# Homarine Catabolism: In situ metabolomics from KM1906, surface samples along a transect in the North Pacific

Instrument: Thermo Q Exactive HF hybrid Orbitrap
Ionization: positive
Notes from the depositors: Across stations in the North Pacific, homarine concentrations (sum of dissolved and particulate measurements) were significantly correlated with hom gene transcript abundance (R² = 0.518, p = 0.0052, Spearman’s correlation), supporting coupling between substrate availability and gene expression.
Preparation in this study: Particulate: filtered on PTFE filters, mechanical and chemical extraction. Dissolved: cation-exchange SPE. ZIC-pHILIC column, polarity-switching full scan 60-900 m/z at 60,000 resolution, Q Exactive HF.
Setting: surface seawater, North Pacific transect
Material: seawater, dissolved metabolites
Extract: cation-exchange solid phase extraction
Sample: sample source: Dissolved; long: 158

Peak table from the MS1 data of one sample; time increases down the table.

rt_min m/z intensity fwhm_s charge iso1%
3.80 127.050 2.4e4 32 - -
3.80 137.107 2.3e4 54 - -
3.80 150.128 1.6e4 6 - -
3.82 216.066 2.1e4 107 - -
3.82 72.045 2.0e4 30 - -
3.82 214.984 1.8e4 11 - -
3.82 181.015 1.5e4 44 - -
3.83 121.040 3.6e4 26 - -
3.83 164.107 1.5e4 9 - -
3.85 159.999 4.9e4 22 - -
3.85 139.062 2.1e4 28 - -
3.85 202.032 2.0e4 17 - -
3.85 263.042 1.6e4 15 - -
3.85 180.066 1.6e4 12 - -
3.87 110.060 6.5e4 36 - -
3.87 100.040 2.1e4 89 - -
3.87 228.123 1.9e4 34 - -
3.87 184.083 1.6e4 9 - -
3.87 142.004 1.5e4 14 - -
3.87 208.191 1.5e4 20 - -
3.88 182.118 4.2e4 14 - -
3.88 432.238 1.9e4 30 - -
3.90 230.248 6.2e4 151 - -
3.90 227.201 1.9e4 119 - -
3.90 482.406 1.8e4 47 - -
3.90 105.070 1.7e4 69 - -
3.91 193.095 2.2e4 98 - -
3.91 316.188 1.9e4 24 - -
3.93 216.095 3.4e4 40 - -
3.93 382.130 2.0e4 59 - -
3.93 200.968 1.6e4 14 - -
3.94 382.877 2.2e4 126 - -
3.94 151.087 1.5e4 9 - -
3.96 125.082 2.8e4 54 - -
3.96 227.474 1.9e4 52 - -
3.96 102.067 1.6e4 12 - -
3.96 202.217 1.6e4 35 - -
3.98 133.064 1.7e4 30 - -
4.01 146.081 3.0e4 43 - -
4.01 171.102 1.5e4 9 - -
4.02 366.373 1.6e4 21 - -
4.04 173.129 1.9e4 8 - -
4.04 121.101 1.8e4 13 - -
4.04 158.097 1.8e4 24 - -
4.04 160.023 1.5e4 16 - -
4.05 383.114 1.9e4 13 - -
4.09 202.144 1.8e4 23 - -
4.10 338.056 2.2e4 71 - -
4.10 469.939 1.8e4 67 - -
4.10 157.069 1.8e4 34 - -
4.10 102.067 1.7e4 25 - -
4.10 316.285 1.6e4 9 - -
4.12 125.043 5.0e4 32 - -
4.12 183.102 1.8e4 88 - -
4.12 521.359 1.7e4 27 - -
4.12 262.238 1.7e4 6 - -
4.12 240.232 1.6e4 6 - -
4.12 86.084 1.5e4 12 - -
4.13 249.185 1.7e4 21 - -
4.13 196.170 1.6e4 33 - -
4.13 263.042 1.5e4 16 - -
4.15 474.894 4.0e4 77 - -
4.15 84.058 2.9e4 86 - -
4.15 139.112 2.0e4 28 - -
4.15 371.327 1.9e4 92 - -
4.15 73.040 1.7e4 10 - -
4.15 168.946 1.7e4 57 - -
4.15 189.149 1.7e4 19 - -
4.16 115.076 2.0e4 127 - -
4.18 140.143 3.7e4 29 - -
4.18 115.087 3.3e4 16 - -
4.18 334.311 2.2e4 68 - -
4.18 246.243 1.9e4 80 - -
4.18 258.279 1.5e4 17 - -
4.19 227.212 2.0e4 34 - -
4.19 97.992 1.9e4 82 - -
4.19 432.238 1.7e4 13 - -
4.19 213.065 1.6e4 16 - -
4.21 140.034 4.1e4 29 - -
4.21 154.050 1.6e4 38 - -
4.21 194.998 1.5e4 10 - -
4.23 399.891 2.5e4 54 - -
4.23 122.024 2.3e4 31 - -
4.23 140.082 1.5e4 10 - -
4.23 148.035 1.5e4 31 - -
4.24 141.113 7.6e4 11 - -
4.24 199.054 1.9e4 80 - -
4.24 240.919 1.5e4 10 - -
4.26 275.176 1.5e4 28 - -
4.27 214.984 1.6e4 23 - -
4.29 273.254 1.7e4 46 - -
4.29 145.097 1.6e4 14 - -
4.29 533.280 1.6e4 20 - -
4.29 110.097 1.6e4 8 - -
4.29 147.984 1.5e4 30 - -
4.29 497.970 1.5e4 8 - -
4.29 179.064 1.5e4 15 - -
4.30 234.185 3.9e4 50 - -
4.30 394.353 1.9e4 62 - -
4.30 142.004 1.7e4 15 - -
4.30 117.139 1.6e4 23 - -
4.30 209.102 1.5e4 23 - -
4.32 139.050 8.6e4 35 - -
4.32 218.073 2.9e4 46 - -
4.32 222.112 2.5e4 86 - -
4.32 218.212 2.0e4 119 - -
4.34 208.181 2.0e4 88 - -
4.34 284.295 1.7e4 58 - -
4.35 152.071 1.7e4 23 - -
4.37 275.277 2.3e4 35 - -
4.37 153.128 1.9e4 43 - -
4.37 425.267 1.6e4 52 - -
4.37 138.091 1.6e4 17 - -
4.37 112.040 1.5e4 14 - -
4.38 103.956 1.5e4 12 - -
4.40 170.045 3.1e4 20 - -
4.40 116.053 2.4e4 111 - -
4.40 120.056 1.7e4 29 - -
4.40 228.123 1.5e4 9 - -
4.41 85.051 5.2e4 5 - -
4.41 213.160 1.7e4 47 - -
4.45 278.212 2.1e4 33 - -
4.45 256.059 1.9e4 10 - -
4.45 202.108 1.5e4 19 - -
4.46 196.091 3.7e4 18 - -
4.46 150.085 2.6e4 36 - -
4.46 181.015 2.1e4 53 - -
4.49 405.135 4.2e4 37 - -
4.49 218.936 2.5e4 23 - -
4.49 156.991 2.1e4 131 - -
4.49 166.086 1.5e4 35 - -
4.51 401.887 2.1e4 132 - -
4.51 366.373 1.8e4 56 - -
4.51 280.164 1.5e4 10 - -
4.51 216.160 1.5e4 23 - -
4.52 232.154 1.5e4 29 - -
4.54 123.115 4.0e4 37 - -
4.54 316.188 2.0e4 14 - -
4.54 150.128 1.6e4 8 - -
4.55 140.071 2.9e4 37 - -
4.57 153.077 2.0e4 16 - -
4.57 469.939 1.8e4 38 - -
4.57 394.353 1.5e4 38 - -
4.59 288.253 1.9e4 61 - -
4.59 172.133 1.5e4 6 - -
4.60 163.050 5.3e4 66 - -
4.60 432.238 2.4e4 9 - -
4.60 106.066 1.5e4 10 - -
4.62 189.997 2.4e4 19 - -
4.62 128.144 1.5e4 31 - -
4.63 170.118 2.1e4 49 - -
4.63 111.081 2.0e4 66 - -
4.63 112.040 1.6e4 9 - -
4.65 187.999 5.3e4 18 - -
4.65 212.033 2.2e4 98 - -
4.65 93.070 1.6e4 14 - -
4.65 268.155 1.5e4 34 - -
4.66 134.118 8.3e4 26 - -
4.66 246.134 2.6e4 28 - -
4.66 130.109 1.7e4 12 - -
4.66 358.234 1.6e4 50 - -
4.66 262.238 1.5e4 12 - -
4.68 278.903 3.6e4 53 - -
4.68 104.107 1.8e4 83 - -
4.68 228.123 1.8e4 10 - -
4.68 114.055 1.6e4 48 - -
4.70 273.089 8.5e4 35 - -
4.70 139.075 2.1e4 72 - -
4.70 356.881 1.8e4 50 - -
4.70 189.149 1.8e4 7 - -
4.70 126.092 1.6e4 23 - -
4.70 198.149 1.5e4 10 - -
4.70 97.042 1.5e4 26 - -
4.71 86.049 4.7e4 19 - -
4.71 130.065 1.7e4 14 - -
4.71 140.959 1.7e4 17 - -
4.71 460.270 1.5e4 24 - -
4.71 158.097 1.5e4 5 - -
4.73 258.170 6.9e4 28 - -
4.73 318.300 1.6e4 56 - -
4.74 244.264 3.0e4 121 - -
4.74 120.056 2.1e4 23 - -
4.76 186.008 2.0e4 32 - -
4.77 117.103 2.7e4 70 - -
4.77 164.971 1.9e4 14 - -
4.79 119.086 2.2e4 8 - -
4.79 106.066 2.0e4 19 - -
4.79 150.128 1.5e4 18 - -
4.79 273.254 1.5e4 29 - -
4.80 227.470 1.9e4 52 - -
4.80 432.238 1.8e4 23 - -
4.80 185.154 1.7e4 22 - -
4.80 338.056 1.6e4 16 - -
4.80 95.019 1.6e4 38 - -
4.80 359.205 1.5e4 9 - -
4.82 182.118 2.1e4 58 - -
4.82 70.041 1.7e4 8 - -
4.82 521.359 1.6e4 13 - -
4.82 240.232 1.6e4 15 - -
4.82 256.059 1.6e4 17 - -
4.82 65.027 1.5e4 6 - -
4.82 300.885 1.4e4 8 - -
4.84 128.071 3.2e4 76 - -
4.84 482.405 1.7e4 14 - -
4.84 381.384 1.6e4 21 - -
4.84 104.037 1.5e4 48 - -
4.84 219.048 1.5e4 16 - -
4.85 88.096 1.7e4 22 - -
4.87 136.062 4.9e4 32 - -
4.87 165.139 1.8e4 87 - -
4.87 123.056 1.7e4 19 - -
4.87 71.050 1.6e4 9 - -
4.88 96.056 2.9e4 38 - -
4.88 339.088 1.9e4 96 - -
4.88 97.051 1.8e4 21 - -
4.88 228.123 1.6e4 10 - -
4.90 141.047 4.7e4 28 - -
4.90 186.185 2.0e4 69 - -
4.91 190.050 5.8e4 56 - -
4.91 209.154 1.5e4 11 - -
4.91 101.079 1.5e4 15 - -
4.93 120.093 2.5e4 26 - -
4.93 172.884 2.0e4 19 - -
4.93 302.306 1.8e4 26 - -
4.93 112.112 1.6e4 23 - -
4.93 93.070 1.5e4 10 - -
4.95 425.267 1.9e4 35 - -
4.95 188.128 1.6e4 9 - -
4.95 217.180 1.5e4 16 - -
4.96 219.170 1.9e4 58 - -
4.96 130.065 1.7e4 19 - -
4.96 82.066 1.6e4 20 - -
4.96 183.161 1.6e4 22 - -
4.98 128.107 2.8e4 84 - -
4.98 200.128 2.3e4 95 - -
4.98 126.075 1.8e4 47 - -
4.98 105.070 1.7e4 16 - -
4.98 399.891 1.5e4 11 - -
4.99 141.114 7.5e4 42 - -
4.99 255.075 1.9e4 22 - -
4.99 278.203 1.7e4 27 - -
5.02 115.051 1.5e4 39 - -
5.04 485.866 2.0e4 18 - -
5.04 219.048 1.5e4 17 - -
5.04 306.181 1.5e4 24 - -
5.05 196.957 4.2e4 22 - -
5.05 249.185 1.7e4 14 - -
5.05 226.211 1.5e4 23 - -
5.07 194.959 4.4e4 21 - -
5.07 183.186 3.5e4 30 - -
5.07 409.052 1.9e4 4 - -
5.07 200.968 1.6e4 31 - -
5.08 100.040 2.7e4 38 - -
5.08 132.096 1.5e4 8 - -
5.10 189.149 1.9e4 10 - -
5.10 183.030 1.6e4 25 - -
5.12 209.013 2.2e4 31 - -
5.12 378.906 1.7e4 18 - -
5.13 274.274 8.1e4 434 - -
5.13 192.945 6.6e4 34 - -
5.13 300.998 4.3e4 27 - -
5.13 148.993 4.0e4 38 - -
5.13 131.043 4.0e4 24 - -
5.13 312.229 3.5e4 36 - -
5.13 154.119 3.4e4 17 - -
5.13 123.117 2.7e4 48 - -
5.13 427.108 2.5e4 31 - -
5.15 143.083 5.8e4 4 - -
5.15 140.011 1.7e4 46 - -
5.15 284.295 1.6e4 17 - -
5.16 114.067 6.5e4 29 - -
5.16 227.468 1.9e4 9 - -
5.16 126.092 1.8e4 13 - -
5.18 663.455 1.5e4 6 - -
5.20 242.945 7.2e4 23 - -
5.20 552.872 3.0e4 22 - -
5.20 138.091 1.8e4 22 - -
5.20 244.118 1.7e4 16 - -
5.20 113.060 1.7e4 21 - -
5.20 110.097 1.6e4 33 - -
5.21 358.234 2.4e4 33 - -
5.21 183.169 1.7e4 8 - -
5.23 216.020 3.8e4 24 - -
5.23 288.113 3.2e4 45 - -
5.23 438.379 2.0e4 87 - -
5.23 428.276 1.7e4 54 - -
5.23 255.075 1.6e4 12 - -
5.23 275.175 1.5e4 7 - -
5.24 521.359 3.6e4 21 - -
5.24 362.900 3.0e4 20 - -
5.24 340.348 2.4e4 34 - -
5.24 147.081 2.0e4 7 - -
5.24 136.076 1.7e4 5 - -
5.24 264.160 1.7e4 64 - -
5.24 213.093 1.6e4 20 - -
5.24 367.332 1.6e4 16 - -
5.24 233.971 1.5e4 7 - -
5.26 277.922 5.4e4 27 - -
5.26 132.096 2.6e4 7 - -
5.26 338.056 2.1e4 22 - -
5.26 106.066 1.9e4 10 - -
5.26 489.010 1.8e4 21 - -
5.26 230.085 1.7e4 41 - -
5.26 268.154 1.6e4 26 - -
5.28 420.332 4.3e4 13 - -
5.28 194.997 2.2e4 18 - -
5.28 382.130 2.2e4 16 - -
5.28 239.149 2.0e4 9 - -
5.28 170.154 1.9e4 7 - -
5.28 105.070 1.7e4 9 - -
5.28 127.075 1.7e4 7 - -
5.28 168.158 1.6e4 12 - -
5.29 324.217 2.9e4 36 - -
5.29 371.327 2.4e4 36 - -
5.29 135.115 2.0e4 22 - -
5.29 105.034 1.8e4 99 - -
5.29 158.097 1.7e4 11 - -
5.31 357.099 3.1e4 39 - -
5.31 123.056 2.2e4 13 - -
5.31 280.165 2.1e4 9 - -
5.31 278.211 1.8e4 36 - -
5.32 314.147 2.5e4 18 - -
5.32 248.164 2.2e4 33 - -
5.32 273.254 2.2e4 7 - -
5.32 154.086 2.1e4 10 - -
5.32 109.065 1.8e4 45 - -
5.34 136.994 8.0e4 22 - -
5.34 404.032 4.1e4 39 - -
5.34 469.939 3.0e4 7 - -
5.34 251.985 2.3e4 170 - -
5.34 141.508 2.2e4 13 - -
5.34 709.515 2.0e4 172 - -
5.34 153.127 1.7e4 17 - -
5.35 316.285 1.6e4 59 - -
5.37 105.045 5.2e4 48 - -
5.37 392.288 3.8e4 20 - -
5.37 206.140 3.0e4 167 - -
5.37 251.223 2.2e4 30 - -
5.37 222.113 1.8e4 18 - -
5.38 319.055 5.8e4 30 - -
5.38 193.002 3.6e4 8 - -
5.38 394.353 2.3e4 18 - -
5.38 160.097 2.1e4 9 - -
5.38 157.170 1.9e4 50 - -
5.40 289.248 2.6e4 20 - -
5.40 197.129 2.0e4 14 - -
5.40 228.123 1.8e4 19 - -
5.40 401.887 1.7e4 5 - -
5.41 424.264 5.8e4 317 - -
5.41 399.109 3.9e4 44 - -
5.41 101.108 3.8e4 24 - -
5.41 343.154 2.9e4 13 - -
5.41 428.276 2.6e4 5 - -
5.41 493.328 2.4e4 17 - -
5.43 123.941 2.6e4 28 - -
5.43 432.238 2.5e4 17 - -
5.44 355.368 4.3e4 30 - -
5.44 284.295 2.3e4 11 - -
5.44 110.060 2.2e4 5 - -
5.44 246.243 2.1e4 7 - -
5.46 82.053 5.4e4 57 - -
5.46 157.072 3.2e4 22 - -
5.46 200.128 2.4e4 8 - -
5.46 123.599 2.0e4 10 - -
5.47 312.041 6.5e4 100 - -
5.47 136.051 6.0e4 28 - -
5.47 105.044 3.6e4 9 - -
5.47 198.185 3.0e4 9 - -
5.47 140.143 2.8e4 11 - -
5.47 304.248 2.5e4 18 - -
5.47 243.207 2.4e4 101 - -
5.49 332.186 3.3e4 13 - -
5.49 126.066 2.2e4 60 - -
5.49 134.091 2.0e4 7 - -
5.50 119.061 7.0e4 34 - -
5.50 141.509 5.9e4 20 - -
5.50 84.058 4.5e4 59 - -
5.50 318.028 3.1e4 23 - -
5.50 208.935 2.7e4 8 - -
5.50 114.105 2.6e4 35 - -
5.52 342.107 4.2e4 48 - -
5.52 140.987 3.7e4 6 - -
5.52 135.115 2.7e4 14 - -
5.52 209.013 2.5e4 6 - -
5.53 133.102 3.0e4 26 - -
5.55 384.403 6.3e4 47 - -
5.55 336.326 6.1e4 212 - -
5.55 198.128 3.2e4 26 - -
5.55 134.109 3.0e4 17 - -
5.55 360.181 3.0e4 73 - -
5.56 256.165 3.6e4 9 - -
5.56 112.087 2.4e4 8 - -
5.56 159.030 2.1e4 8 - -
5.58 60.058 3.4e4 30 - -
5.59 193.134 2.6e4 37 - -
5.61 130.086 5.5e4 153 - -
5.61 135.097 5.0e4 33 - -
5.61 139.988 5.0e4 195 - -
5.61 97.051 4.4e4 24 - -
5.61 313.176 3.4e4 46 - -
